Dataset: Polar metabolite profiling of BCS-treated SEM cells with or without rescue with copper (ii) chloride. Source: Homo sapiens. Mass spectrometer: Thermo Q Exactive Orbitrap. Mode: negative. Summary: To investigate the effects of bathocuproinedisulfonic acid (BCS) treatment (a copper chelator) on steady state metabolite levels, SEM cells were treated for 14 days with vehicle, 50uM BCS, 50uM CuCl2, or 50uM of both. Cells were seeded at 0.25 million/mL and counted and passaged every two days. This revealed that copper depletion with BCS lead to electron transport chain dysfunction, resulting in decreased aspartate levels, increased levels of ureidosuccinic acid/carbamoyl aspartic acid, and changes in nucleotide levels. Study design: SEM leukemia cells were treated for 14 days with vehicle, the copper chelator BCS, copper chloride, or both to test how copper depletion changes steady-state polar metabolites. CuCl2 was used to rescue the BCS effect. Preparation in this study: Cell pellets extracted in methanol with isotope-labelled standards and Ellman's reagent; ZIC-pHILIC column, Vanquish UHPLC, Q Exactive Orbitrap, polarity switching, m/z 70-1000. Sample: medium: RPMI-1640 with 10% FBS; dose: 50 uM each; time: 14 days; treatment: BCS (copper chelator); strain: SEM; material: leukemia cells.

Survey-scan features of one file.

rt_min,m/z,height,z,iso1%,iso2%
12.54,141.092,1.1e5,-,-,-
12.54,113.024,1.0e5,-,-,-
12.56,349.041,1.6e5,-,-,-
12.56,381.049,1.3e5,-,-,-
12.56,256.987,1.0e5,-,-,-
12.59,337.041,2.1e5,-,-,-
12.59,385.042,1.5e5,-,-,-
12.59,408.981,1.2e5,1,15,-
12.61,245.030,7.4e5,1,10,-
12.61,319.031,1.7e5,-,-,-
12.61,197.910,1.3e5,-,-,-
12.61,108.996,1.1e5,-,-,-
12.61,183.012,1.1e5,-,-,-
12.63,286.068,1.8e6,1,11,-
12.63,326.061,7.4e5,1,13,-
12.63,609.168,2.0e5,1,26,-
12.63,631.150,1.5e5,1,28,-
12.64,133.014,5.1e5,-,-,-
12.64,348.043,2.3e5,-,-,-
12.64,287.052,2.0e5,-,-,-
12.64,243.062,1.7e5,-,-,-
12.64,146.046,1.3e5,-,-,-
12.64,261.073,1.2e5,-,-,-
12.64,130.033,1.2e5,-,-,-
12.66,405.068,1.2e5,-,-,-
12.66,127.004,3.8e5,-,-,-
12.66,289.020,2.6e5,-,-,-
12.66,343.031,2.3e5,1,17,-
12.69,129.019,8.4e5,-,-,-
12.69,201.004,3.1e5,-,-,-
12.71,275.041,3.7e5,-,-,-
12.71,327.036,2.2e5,-,-,-
12.71,445.063,1.1e5,1,13,-
12.73,283.046,1.8e5,-,-,-
12.76,209.009,2.9e5,-,-,-
12.76,201.041,1.1e5,-,-,-
12.79,422.088,1.4e5,-,-,-
12.82,357.047,8.0e5,1,14,-
12.82,313.057,3.8e5,1,15,-
12.82,255.015,2.6e5,-,-,-
12.82,154.015,1.0e5,-,-,-
12.84,295.885,2.7e5,-,-,-
12.84,219.015,2.6e5,-,-,-
12.84,545.065,1.3e5,-,-,-
12.86,297.883,2.0e5,-,-,-
12.87,216.015,1.4e5,-,-,-
12.89,116.983,1.5e6,1,4,-
12.89,169.014,1.5e5,-,-,-
12.92,251.974,2.0e5,-,-,-
12.92,363.057,1.1e5,-,-,-
12.94,254.977,1.5e5,-,-,-
12.96,253.985,3.6e5,-,-,-
12.97,197.009,3.2e5,-,-,-
12.97,236.020,1.2e5,-,-,-
12.99,189.004,9.3e5,1,7,-
12.99,145.014,1.8e5,-,-,-
13.02,381.031,7.3e5,1,15,-
13.02,233.030,4.8e5,-,-,-
13.05,236.871,1.4e5,-,-,-
13.07,353.036,2.9e5,1,14,20
13.07,250.966,1.5e5,-,-,-
13.07,375.057,3.5e5,1,16,-
13.07,198.004,2.2e5,-,-,-
13.09,345.047,1.8e5,-,-,-
13.10,271.473,3.4e5,2,22,-
13.10,309.047,2.5e5,1,12,-
13.10,238.870,2.5e5,-,-,-
13.10,237.871,2.4e5,-,-,-
13.10,242.873,1.6e5,-,-,-
13.10,162.894,1.1e5,-,-,-
13.12,239.871,1.2e5,-,-,-
13.12,271.010,3.7e5,1,15,-
13.12,331.031,1.2e5,-,-,-
13.14,521.983,1.7e6,1,12,-
13.14,543.952,9.5e5,1,26,17
13.15,240.871,3.6e5,-,-,-
13.15,234.872,2.2e5,-,-,-
13.15,565.936,1.7e5,1,28,-
13.17,273.025,4.0e5,1,15,-
13.17,579.028,1.9e5,1,17,-
13.17,229.959,1.6e5,-,-,-
13.17,243.015,1.3e5,-,-,-
13.17,232.018,1.0e5,-,-,-
13.19,273.008,1.0e5,-,-,-
13.20,159.030,7.6e5,1,8,-
13.20,189.041,2.4e5,-,-,-
13.20,245.030,2.4e5,1,4,-
13.20,124.988,1.1e5,-,-,-
13.20,88.004,1.1e5,-,-,-
13.22,231.015,9.8e5,-,-,-
13.22,261.025,5.5e5,1,10,-
13.27,313.998,4.7e5,1,10,-
13.27,187.966,2.2e5,-,-,-
13.27,375.105,1.4e5,-,-,-
13.27,303.015,1.0e5,-,-,-
13.27,143.976,1.0e5,-,-,-
13.29,227.020,1.4e5,-,-,-
13.33,151.004,1.6e5,-,-,-
13.33,125.024,1.6e5,-,-,-
13.33,203.020,1.5e5,-,-,-
13.35,255.015,5.7e5,1,11,-
13.35,287.041,1.5e5,-,-,-
13.35,211.025,1.3e5,-,-,-
13.35,153.019,1.1e5,-,-,-
13.37,257.030,2.2e5,-,-,-
13.38,215.997,2.8e5,-,-,-
13.40,276.932,1.7e5,-,-,-
13.45,215.020,1.9e5,-,-,-
13.48,213.004,2.7e5,-,-,-
13.53,181.014,9.7e4,-,-,-
13.55,258.921,3.1e5,-,-,-
13.55,228.999,1.2e5,-,-,-
13.55,225.004,1.2e5,-,-,-
13.61,140.983,6.7e5,-,-,-
13.66,193.014,2.6e5,-,-,-
13.81,166.054,6.9e5,-,-,-
13.91,302.052,1.2e6,1,12,2
13.93,342.045,3.0e5,1,14,-
13.93,240.052,2.1e5,1,14,-
13.93,364.027,9.7e4,-,-,-
13.94,110.025,1.0e5,-,-,-
13.96,157.014,1.4e5,-,-,-
13.99,153.113,3.5e5,-,-,-
13.99,145.098,1.2e5,-,-,-
14.11,259.010,1.8e5,1,12,-
14.39,117.929,1.8e5,-,-,-
14.42,116.929,1.6e6,-,-,-
14.42,272.883,1.0e6,-,-,-
14.42,195.906,6.0e5,-,-,-
14.42,350.861,2.0e5,1,28,-
14.42,273.883,1.8e5,-,-,-
14.42,192.912,1.7e5,-,-,-
14.42,196.903,1.4e5,-,-,-
14.49,235.079,1.7e5,-,-,-
14.49,195.086,5.3e5,-,-,-
14.49,369.199,1.8e5,-,-,-
14.52,166.054,6.1e5,-,-,-
14.52,163.074,4.4e5,-,-,-
14.52,154.062,1.9e5,-,-,-
14.52,156.078,1.3e5,-,-,-
14.52,182.109,1.0e5,-,-,-
14.54,91.022,1.7e6,1,2,-
14.54,131.083,9.3e5,1,5,-
14.54,178.060,2.2e5,-,-,-
14.54,233.971,1.8e5,-,-,-
14.57,379.207,1.7e5,-,-,-
14.59,138.094,4.0e5,-,-,-
14.59,205.095,2.7e5,-,-,-
14.72,166.054,6.5e5,-,-,-
14.85,209.009,1.5e5,-,-,-
14.97,169.098,9.8e4,-,-,-
15.00,320.896,1.3e5,-,-,-
15.08,91.022,1.6e6,-,-,-
15.10,381.970,2.0e5,-,-,-
15.12,252.999,1.2e5,-,-,-
15.15,236.105,1.6e5,-,-,-
15.25,381.988,1.0e5,-,-,-
15.31,166.054,6.4e5,-,-,-
15.33,91.022,1.5e6,-,-,-
15.38,213.982,6.0e5,1,9,-
15.41,378.988,2.6e5,1,17,-
15.51,298.914,1.8e5,-,-,-
15.61,313.931,1.3e5,-,-,-
15.66,194.940,1.2e5,-,-,-
15.69,174.955,2.1e5,-,-,-
15.74,91.022,1.5e6,-,-,-
15.79,154.948,1.2e6,-,-,-
15.79,444.948,4.9e5,1,20,13
15.79,245.954,1.4e5,-,-,-
15.84,91.022,1.6e6,-,-,-
15.84,166.054,6.5e5,1,7,-
15.87,351.003,2.2e5,-,-,-
15.87,271.987,1.2e5,-,-,-
15.89,155.947,1.1e5,-,-,-
15.94,336.899,1.8e5,-,-,-
15.97,283.962,1.1e5,-,-,-
15.97,233.924,1.1e5,-,-,-
16.07,156.944,1.2e5,-,-,-
16.12,173.958,3.3e5,-,-,-
16.12,214.984,1.4e5,-,-,-
16.15,91.022,1.6e6,-,-,-
16.15,467.141,1.6e5,-,-,-
16.20,232.925,6.5e5,-,-,-
16.20,231.975,4.1e5,-,-,-
16.20,294.179,2.2e5,-,-,-
16.30,208.935,1.3e5,-,-,-
16.33,292.892,2.1e5,-,-,-
16.33,310.902,1.8e5,-,-,-
16.35,407.902,1.4e5,-,-,-
16.40,90.971,1.4e5,-,-,-
16.42,406.903,7.2e5,-,-,-
16.45,484.880,1.8e5,1,28,26
16.48,261.966,9.4e5,1,9,6
16.48,170.997,1.9e5,-,-,-
16.48,408.900,1.1e5,-,-,-
16.58,91.022,1.4e6,-,-,-
16.63,166.054,6.5e5,-,-,-
16.75,313.931,1.4e5,-,-,-
16.84,96.977,2.1e5,-,-,-
16.84,237.125,2.0e5,-,-,-
16.86,166.054,6.4e5,-,-,-
16.91,94.993,3.9e5,-,-,-
17.04,235.954,1.0e5,-,-,-
17.25,328.925,5.0e5,-,-,-
17.32,166.054,6.2e5,-,-,-
17.38,91.022,1.6e6,-,-,-
17.40,250.948,3.6e5,-,-,-
17.40,392.864,1.3e5,-,-,-
17.58,239.140,1.1e5,-,-,-
17.68,314.886,2.7e5,-,-,-
17.68,154.960,2.2e5,-,-,-
17.84,172.970,2.9e5,-,-,-
17.86,91.022,1.6e6,-,-,-
17.86,254.919,1.9e5,-,-,-
17.94,128.035,4.6e5,-,-,-
17.94,96.977,2.1e5,-,-,-
17.96,166.054,5.6e5,-,-,-
17.98,354.879,1.3e5,-,-,-
18.12,376.861,1.3e5,-,-,-
18.17,166.054,5.7e5,-,-,-
18.17,204.913,1.3e5,-,-,-
18.22,350.871,1.1e5,-,-,-
18.22,355.878,1.0e5,-,-,-
18.30,75.009,1.9e6,-,-,-
18.30,194.952,1.0e5,-,-,-
18.35,825.397,1.0e5,-,-,-
18.37,120.972,2.4e5,-,-,-
18.37,825.064,2.1e5,-,-,-
18.37,772.751,1.6e5,-,-,-
18.37,180.958,1.6e5,-,-,-
18.37,134.986,1.3e5,-,-,-
18.37,113.061,1.0e5,-,-,-
18.40,168.973,1.8e5,-,-,-
18.40,898.210,1.7e5,-,-,-
18.40,162.951,1.4e5,-,-,-
18.42,91.639,1.6e5,-,-,-
18.42,84.991,1.2e5,-,-,-
18.45,226.018,2.7e5,-,-,-
18.45,208.954,2.7e5,-,-,-
18.45,123.004,1.5e5,-,-,-
18.45,246.930,1.3e5,-,-,-
18.47,82.975,6.4e5,-,-,-
18.47,134.973,6.1e5,-,-,-
18.47,163.015,4.5e5,-,-,-
18.47,229.024,3.2e5,-,-,-
18.47,845.230,3.1e5,-,-,-
18.47,966.018,2.9e5,-,-,-
18.47,567.831,1.8e5,-,-,-
18.47,392.855,1.6e5,-,-,-
18.47,248.895,1.4e5,-,-,-
18.47,115.002,1.4e5,-,-,-
18.47,189.008,1.2e5,-,-,-
18.49,686.281,7.1e5,-,-,-
18.49,228.943,7.0e5,-,-,-
18.49,767.418,6.8e5,-,-,-
18.49,162.952,6.7e5,-,-,-
18.49,269.928,6.1e5,-,-,-
18.49,860.053,5.2e5,-,-,-
18.49,176.976,5.2e5,-,-,-
18.49,633.798,3.9e5,-,-,-
18.49,772.751,3.9e5,-,-,-
18.49,334.876,3.4e5,-,-,-
18.49,180.926,2.9e5,-,-,-
18.49,375.923,2.2e5,-,-,-
18.49,169.087,2.2e5,-,-,-
18.49,383.889,2.1e5,-,-,-
18.49,667.286,1.6e5,-,-,-
18.49,331.894,1.5e5,-,-,-
18.49,417.862,1.3e5,-,-,-
18.49,374.889,1.3e5,-,-,-
18.51,372.894,3.7e5,-,-,-
18.51,588.836,2.2e5,-,-,-
18.52,908.712,1.4e6,-,-,-
18.52,163.963,1.3e6,-,-,-
18.52,897.709,1.1e6,-,-,-
18.52,256.927,9.7e5,-,-,-
18.52,950.694,7.7e5,-,-,-
18.52,802.742,7.3e5,-,-,-
18.52,362.891,7.3e5,-,-,-
18.52,895.374,4.5e5,-,-,-
18.52,220.179,4.0e5,-,-,-
18.52,91.639,3.7e5,-,-,-
18.52,123.971,3.6e5,-,-,-
18.52,878.214,3.4e5,-,-,-
18.52,141.982,3.0e5,-,-,-
18.52,124.972,2.7e5,-,-,-
18.52,590.815,2.6e5,-,-,-
18.52,102.990,2.5e5,-,-,-
18.52,352.863,2.3e5,-,-,-
18.52,419.867,1.6e5,-,-,-
18.52,293.920,1.6e5,-,-,-
18.52,393.982,1.0e5,-,-,-
18.54,453.850,1.5e6,1,15,-
18.54,343.897,7.5e5,-,-,-
18.54,666.282,5.9e5,2,60,-
18.54,560.317,5.6e5,-,-,-
18.54,400.923,3.0e5,-,-,-
18.54,408.884,2.6e5,-,-,-
18.54,400.912,2.6e5,-,-,-
18.54,294.931,1.5e5,-,-,-
18.54,401.370,1.7e6,1,9,-
18.54,310.935,1.5e6,-,-,-
18.54,376.907,1.3e6,-,-,-
18.54,277.925,1.2e6,-,-,-
18.54,482.871,7.3e5,-,-,-
18.54,739.262,6.3e5,-,-,-
18.54,402.884,4.1e5,-,-,-
18.54,772.250,3.9e5,-,-,-
18.54,696.776,3.8e5,-,-,-
18.54,303.909,3.4e5,-,-,-
18.54,389.877,3.2e5,-,-,-
18.54,79.865,2.6e5,-,-,-
18.54,478.857,2.4e5,-,-,-
18.54,244.963,2.4e5,-,-,-
18.54,315.402,2.3e5,2,52,-
18.54,333.899,2.1e5,-,-,-
18.54,655.291,1.8e5,-,-,-
18.54,401.083,1.8e5,-,-,-
18.54,400.663,1.2e5,-,-,-
18.54,690.280,9.8e4,-,-,-
18.57,368.384,1.8e6,2,67,-
18.57,844.728,1.6e6,-,-,-
18.57,484.850,1.5e6,-,-,-
18.57,80.012,1.4e6,-,-,-
18.57,877.713,1.3e6,-,-,-
18.57,190.955,9.9e5,-,-,-
18.57,758.759,9.4e5,-,-,-
18.57,838.063,8.1e5,-,-,-
18.57,296.920,7.8e5,-,-,-
18.57,203.987,7.2e5,-,-,-
18.57,295.405,6.9e5,-,-,-
18.57,182.989,5.5e5,-,-,-
18.57,864.724,5.4e5,-,-,-
18.57,792.246,5.4e5,-,-,-
18.57,480.852,4.3e5,-,-,-
18.57,270.929,4.2e5,-,-,-
18.57,580.313,4.2e5,-,-,-
18.57,306.922,3.9e5,-,-,-
18.57,468.855,3.9e5,-,-,-
18.57,378.886,3.3e5,-,-,-
18.57,522.863,3.2e5,-,-,-
18.57,489.853,2.9e5,-,-,-
18.57,164.978,2.9e5,-,-,-
18.57,156.955,2.8e5,-,-,-
18.57,420.864,2.2e5,-,-,-
18.57,789.743,2.2e5,3,92,-
18.57,683.778,2.1e5,-,-,-
18.57,412.886,2.0e5,-,-,-
18.57,71.011,1.8e5,-,-,-
18.57,82.087,1.7e5,-,-,-
18.57,73.978,1.5e5,-,-,-
18.57,230.947,1.3e5,-,-,-
18.57,697.108,1.3e5,-,-,-
18.57,335.398,1.3e5,-,-,-
18.57,458.827,1.2e5,-,-,-
18.59,652.791,1.6e6,1,22,-
18.59,416.899,9.4e5,-,-,-
18.59,613.302,6.1e5,-,-,-
18.59,683.444,4.9e5,-,-,-
18.59,314.919,3.6e5,-,-,-
18.59,449.861,3.1e5,-,-,-
18.59,286.891,2.4e5,-,-,-
18.59,648.121,1.4e5,-,-,-
18.59,376.886,1.1e5,-,-,-
18.59,791.744,1.8e6,-,-,-
18.59,164.964,1.2e6,-,-,-
18.59,171.960,1.1e6,-,-,-
18.59,309.951,1.0e6,-,-,-
18.59,754.088,1.0e6,-,-,-
18.59,526.828,9.0e5,-,-,-
18.59,296.907,8.5e5,-,-,-
18.59,789.409,7.6e5,-,-,-
18.59,983.678,5.4e5,-,-,-
18.59,826.734,4.2e5,-,-,-
18.59,356.904,3.4e5,-,-,-
18.59,142.982,2.4e5,-,-,-
18.59,115.001,2.2e5,-,-,-
18.59,873.719,1.8e5,-,-,-
18.59,438.865,1.6e5,-,-,-
18.59,240.950,1.5e5,-,-,-
18.59,646.789,1.4e5,-,-,-
18.59,401.074,1.2e5,-,-,-
18.59,540.820,1.1e5,-,-,-
18.59,673.800,1.1e5,-,-,-
18.59,83.726,1.0e5,-,-,-
18.61,313.918,5.6e5,-,-,-
18.61,633.297,5.4e5,-,-,-
18.62,230.936,1.5e6,-,-,-
18.62,269.958,1.3e6,-,-,-
18.62,402.872,1.2e6,-,-,-
18.62,162.953,8.0e5,-,-,-
18.62,228.920,7.6e5,-,-,-
18.62,719.266,7.2e5,2,84,-
18.62,442.865,7.1e5,-,-,-
18.62,873.383,6.3e5,-,-,-
18.62,732.095,6.2e5,-,-,-
18.62,654.790,5.6e5,-,-,-
18.62,970.688,5.2e5,-,-,-
18.62,825.231,5.1e5,-,-,-
18.62,560.818,3.9e5,-,-,-
